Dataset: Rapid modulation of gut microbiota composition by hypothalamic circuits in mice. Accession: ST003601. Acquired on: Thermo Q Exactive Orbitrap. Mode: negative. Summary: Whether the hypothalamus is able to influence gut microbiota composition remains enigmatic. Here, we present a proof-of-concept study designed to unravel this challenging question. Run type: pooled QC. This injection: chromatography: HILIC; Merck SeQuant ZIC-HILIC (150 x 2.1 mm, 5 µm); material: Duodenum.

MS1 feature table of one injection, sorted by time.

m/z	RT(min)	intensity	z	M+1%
90.981	18.07	3.7e5	-	-
342.141	18.07	5.6e4	-	-
244.985	18.07	4.9e4	-	-
140.982	18.07	3.1e4	-	-
136.029	18.07	2.9e4	-	-
159.079	18.07	2.4e4	-	-
274.152	18.12	2.5e5	-	-
152.031	18.12	3.5e4	-	-
74.025	18.12	2.5e4	-	-
347.194	18.18	1.4e5	-	-
230.126	18.18	8.9e4	-	-
171.987	18.18	4.7e4	-	-
264.934	18.18	4.1e4	-	-
199.888	18.18	3.8e4	-	-
140.013	18.18	2.6e4	-	-
125.037	18.18	2.6e4	-	-
91.017	18.23	1.3e5	-	-
182.983	18.23	1.2e5	-	-
303.167	18.23	9.2e4	-	-
300.901	18.23	5.1e4	-	-
160.898	18.23	3.2e4	-	-
224.921	18.23	2.9e4	-	-
243.899	18.23	2.4e4	-	-
68.996	18.28	4.8e5	-	-
216.136	18.28	4.2e5	-	-
158.980	18.28	1.2e5	-	-
122.895	18.28	4.8e4	-	-
154.997	18.28	4.8e4	-	-
147.031	18.28	4.3e4	-	-
204.925	18.28	3.1e4	-	-
182.997	18.34	1.0e5	-	-
168.888	18.34	3.2e4	-	-
157.052	18.34	3.0e4	-	-
152.997	18.34	2.7e4	-	-
163.930	18.34	2.5e4	-	-
90.980	18.39	2.9e5	-	-
102.020	18.39	4.4e4	-	-
91.027	18.45	4.3e5	-	-
309.142	18.45	7.2e4	-	-
153.032	18.45	3.8e4	-	-
177.041	18.45	3.2e4	-	-
246.146	18.50	6.3e5	-	-
314.133	18.50	8.4e4	-	-
331.124	18.50	7.1e4	-	-
68.014	18.50	5.8e4	-	-
91.991	18.50	5.8e4	-	-
570.228	18.50	5.3e4	-	-
68.996	18.55	4.2e5	-	-
202.121	18.55	1.3e5	-	-
84.010	18.55	3.6e4	-	-
236.005	18.55	3.1e4	-	-
327.095	18.61	3.5e4	-	-
187.098	18.61	3.3e4	-	-
260.136	18.66	2.4e5	-	-
159.973	18.66	1.4e5	-	-
138.021	18.66	1.2e5	-	-
145.088	18.66	2.8e4	-	-
163.041	18.66	2.5e4	-	-
259.141	18.71	6.9e4	-	-
312.929	18.71	2.4e4	-	-
216.136	18.77	7.3e4	-	-
273.156	18.77	7.2e4	-	-
129.938	18.77	3.6e4	-	-
182.981	18.82	7.7e4	-	-
129.032	18.82	5.9e4	-	-
68.996	18.88	4.6e5	-	-
312.095	18.88	4.5e4	-	-
125.037	18.88	4.2e4	-	-
155.875	18.88	3.8e4	-	-
112.042	18.88	3.4e4	-	-
90.981	18.93	4.7e5	-	-
232.130	18.93	2.7e5	-	-
162.895	18.93	4.1e4	-	-
238.932	18.93	4.0e4	-	-
132.955	18.93	3.6e4	-	-
74.025	18.93	3.0e4	-	-
316.874	18.98	4.7e4	-	-
187.942	18.98	3.6e4	-	-
243.062	19.04	3.7e4	-	-
191.929	19.04	3.4e4	-	-
214.954	19.04	2.9e4	-	-
343.894	19.09	4.5e4	-	-
316.948	19.09	4.2e4	-	-
179.057	19.09	3.6e4	-	-
142.052	19.09	2.2e4	-	-
228.999	19.14	1.4e5	-	-
209.067	19.14	1.1e5	-	-
88.041	19.14	5.1e4	-	-
172.942	19.14	5.0e4	-	-
178.921	19.20	4.4e4	-	-
154.929	19.20	3.3e4	-	-
162.057	19.20	2.9e4	-	-
130.089	19.25	1.4e5	-	-
229.006	19.25	6.7e4	-	-
136.911	19.25	4.5e4	-	-
61.990	19.25	4.2e4	-	-
197.067	19.25	3.7e4	-	-
333.938	19.25	2.6e4	-	-
182.997	19.30	9.7e4	-	-
112.991	19.30	6.4e4	-	-
94.012	19.30	6.2e4	-	-
188.950	19.30	6.0e4	-	-
143.072	19.30	4.1e4	-	-
102.950	19.30	3.7e4	-	-
144.047	19.30	3.4e4	-	-
144.979	19.30	2.8e4	-	-
132.869	19.36	6.4e5	-	-
170.834	19.36	2.5e5	-	-
168.837	19.36	1.7e5	-	-
197.853	19.36	1.5e5	-	-
172.831	19.36	1.4e5	-	-
195.856	19.36	1.3e5	-	-
146.984	19.36	6.5e4	-	-
199.850	19.36	6.2e4	-	-
174.829	19.36	5.7e4	-	-
265.877	19.36	4.7e4	-	-
117.930	19.36	3.3e4	-	-
163.041	19.36	2.8e4	-	-
194.083	19.36	2.8e4	-	-
206.923	19.36	2.5e4	-	-
135.922	19.41	3.4e4	-	-
148.045	19.46	1.2e5	-	-
143.036	19.46	3.8e4	-	-
175.003	19.46	3.6e4	-	-
90.981	19.52	4.1e5	-	-
186.898	19.52	1.5e5	-	-
316.875	19.52	3.8e4	-	-
235.926	19.52	3.4e4	-	-
114.021	19.52	2.9e4	-	-
187.098	19.52	2.5e4	-	-
141.869	19.57	1.7e5	-	-
84.991	19.57	1.6e5	-	-
122.026	19.57	1.5e5	-	-
84.944	19.57	5.7e4	-	-
144.068	19.57	5.0e4	-	-
74.025	19.57	4.6e4	-	-
146.029	19.57	3.2e4	-	-
224.921	19.57	2.9e4	-	-
82.947	19.62	8.6e4	-	-
142.997	19.62	5.4e4	-	-
160.963	19.62	3.9e4	-	-
122.896	19.68	1.1e5	-	-
182.981	19.68	7.5e4	-	-
292.987	19.68	3.4e4	-	-
204.925	19.73	5.6e4	-	-
257.819	19.73	4.2e4	-	-
147.031	19.73	4.1e4	-	-
157.884	19.73	3.6e4	-	-
299.919	19.73	2.6e4	-	-
241.899	19.79	4.0e5	-	-
158.980	19.79	9.7e4	-	-
92.929	19.79	7.1e4	-	-
152.997	19.79	3.6e4	-	-
226.910	19.79	2.6e4	-	-
124.042	19.79	2.3e4	-	-
90.981	19.84	4.3e5	-	-
185.866	19.84	3.5e5	-	-
163.874	19.84	5.9e4	-	-
165.838	19.84	4.0e4	-	-
84.010	19.84	3.1e4	-	-
216.877	19.89	7.0e5	-	-
103.041	19.89	1.5e5	-	-
181.939	19.89	7.0e4	-	-
346.056	19.89	4.5e4	-	-
183.849	19.89	2.4e4	-	-
212.885	19.95	1.6e5	-	-
228.999	19.95	1.2e5	-	-
168.888	19.95	8.8e4	-	-
145.951	19.95	6.3e4	-	-
160.041	19.95	4.8e4	-	-
260.916	19.95	3.9e4	-	-
289.902	19.95	3.2e4	-	-
91.028	20.00	3.3e5	-	-
306.077	20.00	4.2e4	-	-
196.921	20.00	3.8e4	-	-
191.863	20.00	3.4e4	-	-
112.042	20.06	4.7e4	-	-
136.053	20.06	3.9e4	-	-
153.901	20.06	3.0e4	-	-
87.009	20.11	6.2e5	-	-
182.997	20.11	9.2e4	-	-
188.896	20.11	6.8e4	-	-
225.000	20.11	6.4e4	-	-
255.822	20.11	5.8e4	-	-
254.015	20.11	4.3e4	-	-
264.934	20.11	2.9e4	-	-
248.960	20.16	1.2e5	-	-
148.045	20.16	1.2e5	-	-
231.944	20.16	8.5e4	-	-
229.006	20.16	7.9e4	-	-
215.881	20.16	6.4e4	-	-
181.948	20.16	6.1e4	-	-
154.063	20.16	3.9e4	-	-
243.010	20.16	3.1e4	-	-
175.982	20.16	2.8e4	-	-
243.062	20.16	2.7e4	-	-
245.895	20.22	6.2e4	-	-
169.063	20.22	3.4e4	-	-
140.037	20.22	2.7e4	-	-
91.027	20.27	3.8e5	-	-
213.884	20.27	5.9e4	-	-
149.048	20.27	5.3e4	-	-
235.926	20.27	4.2e4	-	-
134.001	20.27	3.9e4	-	-
68.014	20.27	3.6e4	-	-
145.088	20.27	3.3e4	-	-
130.060	20.27	3.2e4	-	-
157.052	20.27	3.2e4	-	-
151.062	20.27	3.0e4	-	-
240.902	20.32	4.8e4	-	-
206.922	20.32	4.0e4	-	-
145.943	20.32	3.6e4	-	-
147.031	20.32	3.1e4	-	-
90.981	20.38	3.9e5	-	-
189.932	20.38	1.2e5	-	-
107.995	20.38	5.7e4	-	-
127.941	20.38	4.1e4	-	-
201.125	20.38	2.7e4	-	-
119.036	20.48	3.2e4	-	-
188.972	20.54	6.0e4	-	-
142.052	20.54	3.8e4	-	-
90.934	20.54	3.4e4	-	-
310.931	20.59	1.6e5	-	-
286.970	20.59	6.1e4	-	-
321.904	20.59	5.0e4	-	-
300.902	20.59	4.5e4	-	-
198.908	20.59	3.4e4	-	-
191.947	20.64	4.0e5	-	-
164.928	20.64	1.9e5	-	-
225.927	20.64	1.6e5	-	-
304.914	20.64	1.3e5	-	-
235.973	20.64	6.6e4	-	-
178.950	20.64	6.2e4	-	-
138.861	20.64	5.5e4	-	-
276.924	20.64	5.1e4	-	-
176.844	20.64	3.8e4	-	-
114.021	20.64	3.5e4	-	-
378.919	20.64	3.4e4	-	-
152.997	20.64	2.7e4	-	-
242.944	20.70	3.9e5	-	-
218.983	20.70	9.9e4	-	-
320.887	20.70	8.7e4	-	-
181.918	20.70	8.6e4	-	-
229.006	20.70	7.0e4	-	-
166.925	20.70	6.8e4	-	-
372.902	20.70	6.4e4	-	-
144.925	20.70	5.3e4	-	-
232.915	20.70	5.2e4	-	-
139.005	20.70	3.7e4	-	-
110.026	20.70	3.6e4	-	-
389.892	20.70	3.4e4	-	-
154.059	20.70	3.0e4	-	-
91.991	20.75	7.2e4	-	-
327.921	20.75	5.1e4	-	-
286.911	20.75	4.5e4	-	-
303.960	20.75	3.9e4	-	-
153.032	20.75	3.0e4	-	-
183.915	20.75	3.0e4	-	-
127.041	20.75	2.8e4	-	-
220.962	20.75	2.5e4	-	-
259.933	20.80	1.7e5	-	-
224.042	20.80	6.9e4	-	-
143.036	20.80	4.7e4	-	-
177.041	20.80	2.5e4	-	-
310.857	20.80	2.4e4	-	-
90.981	20.86	3.8e5	-	-
182.981	20.86	7.3e4	-	-
99.009	20.86	4.5e4	-	-
103.005	20.86	4.2e4	-	-
780.121	20.86	3.5e4	-	-
154.063	20.86	3.2e4	-	-
388.874	20.91	3.4e4	-	-
124.042	20.91	2.4e4	-	-
137.037	20.97	5.4e4	-	-
264.934	21.07	3.8e4	-	-
160.041	21.07	3.8e4	-	-
102.950	21.07	3.8e4	-	-
90.911	21.07	3.3e4	-	-
92.975	21.13	4.6e5	-	-
170.834	21.13	1.7e5	-	-
168.837	21.13	1.3e5	-	-
197.853	21.13	8.6e4	-	-
91.028	21.18	3.7e5	-	-
121.006	21.18	3.6e4	-	-
144.046	21.18	2.4e4	-	-
187.110	21.23	3.4e4	-	-
160.963	21.23	3.4e4	-	-
74.025	21.23	2.7e4	-	-
135.077	21.23	2.5e4	-	-
214.954	21.23	2.4e4	-	-
172.831	21.29	8.7e4	-	-
315.833	21.29	3.4e4	-	-
68.995	21.34	4.2e5	-	-
90.994	21.34	1.2e5	-	-
195.856	21.34	5.8e4	-	-
164.949	21.34	3.5e4	-	-
127.041	21.34	3.2e4	-	-
175.982	21.34	3.0e4	-	-
187.872	21.39	4.3e4	-	-
199.851	21.39	2.8e4	-	-
186.865	21.45	3.3e4	-	-
216.885	21.45	2.7e4	-	-
146.973	21.50	5.8e4	-	-
91.024	21.50	5.5e4	-	-
159.966	21.50	3.7e4	-	-
91.028	21.61	4.2e5	-	-
84.991	21.61	1.2e5	-	-
114.021	21.61	3.6e4	-	-
217.992	21.61	2.6e4	-	-
90.981	21.66	4.0e5	-	-
215.881	21.66	5.9e4	-	-
99.009	21.66	5.2e4	-	-
149.048	21.66	3.9e4	-	-
135.922	21.66	3.4e4	-	-
191.929	21.66	2.8e4	-	-
452.301	21.66	2.5e4	-	-
127.941	21.72	4.7e4	-	-
115.041	21.77	1.2e5	-	-
213.884	21.77	5.2e4	-	-
87.009	21.83	6.1e5	-	-
84.991	21.83	1.7e5	-	-
300.901	21.83	3.7e4	-	-
139.005	21.83	3.0e4	-	-
75.009	21.88	5.2e5	-	-
68.996	21.88	4.8e5	-	-
90.999	21.88	2.7e5	-	-
127.041	21.88	5.0e4	-	-
191.863	21.88	3.0e4	-	-
128.934	21.93	8.3e5	-	-
91.022	21.93	6.7e4	-	-
90.986	21.93	6.2e4	-	-
209.920	21.93	4.0e4	-	-
117.930	21.93	4.0e4	-	-
112.042	21.93	3.9e4	-	-
346.056	21.93	3.0e4	-	-
165.838	21.93	2.9e4	-	-
780.218	21.93	2.3e4	-	-
98.026	21.99	9.6e4	-	-
159.987	21.99	6.1e4	-	-
173.966	21.99	4.1e4	-	-
155.875	21.99	3.6e4	-	-
158.083	21.99	3.4e4	-	-
185.013	21.99	2.6e4	-	-
248.922	22.04	6.1e4	-	-
126.021	22.04	3.7e4	-	-
316.948	22.04	3.6e4	-	-
187.935	22.04	3.3e4	-	-
257.919	22.04	3.3e4	-	-
136.053	22.04	2.8e4	-	-
255.922	22.10	3.9e4	-	-
177.953	22.10	3.7e4	-	-
399.275	22.10	3.4e4	-	-
229.006	22.15	6.1e4	-	-
182.897	22.15	4.9e4	-	-
303.233	22.15	3.8e4	-	-
260.916	22.15	3.3e4	-	-
255.822	22.20	6.8e4	-	-
181.939	22.20	5.3e4	-	-
104.036	22.20	5.2e4	-	-
238.859	22.20	3.8e4	-	-
140.037	22.20	3.6e4	-	-
234.955	22.20	2.5e4	-	-
244.985	22.26	6.0e4	-	-
146.973	22.26	5.4e4	-	-
107.995	22.26	4.8e4	-	-
289.902	22.26	4.1e4	-	-
216.885	22.26	3.4e4	-	-
144.979	22.26	3.3e4	-	-
166.834	22.31	1.2e5	-	-
91.013	22.31	1.1e5	-	-
229.006	22.31	7.5e4	-	-
182.981	22.31	7.3e4	-	-
114.021	22.31	3.5e4	-	-
68.014	22.36	3.2e4	-	-
206.922	22.36	3.1e4	-	-
61.990	22.42	4.5e4	-	-
196.921	22.42	3.9e4	-	-
160.898	22.42	3.9e4	-	-
243.010	22.42	3.6e4	-	-
191.933	22.42	3.3e4	-	-
92.035	22.47	1.3e5	-	-
124.892	22.47	6.1e4	-	-
115.005	22.47	4.9e4	-	-
191.929	22.52	4.5e4	-	-
302.942	22.52	3.1e4	-	-
312.095	22.52	2.7e4	-	-
91.028	22.58	4.1e5	-	-
161.844	22.58	9.3e4	-	-
82.041	22.58	3.2e4	-	-
213.917	22.58	3.2e4	-	-
152.997	22.58	2.8e4	-	-
174.003	22.63	2.5e5	-	-
275.906	22.68	1.3e5	-	-
199.888	22.68	7.3e4	-	-
171.987	22.68	6.0e4	-	-
343.894	22.68	5.9e4	-	-
163.874	22.68	5.4e4	-	-
178.921	22.68	5.3e4	-	-
210.868	22.68	3.8e4	-	-
216.885	22.68	3.7e4	-	-
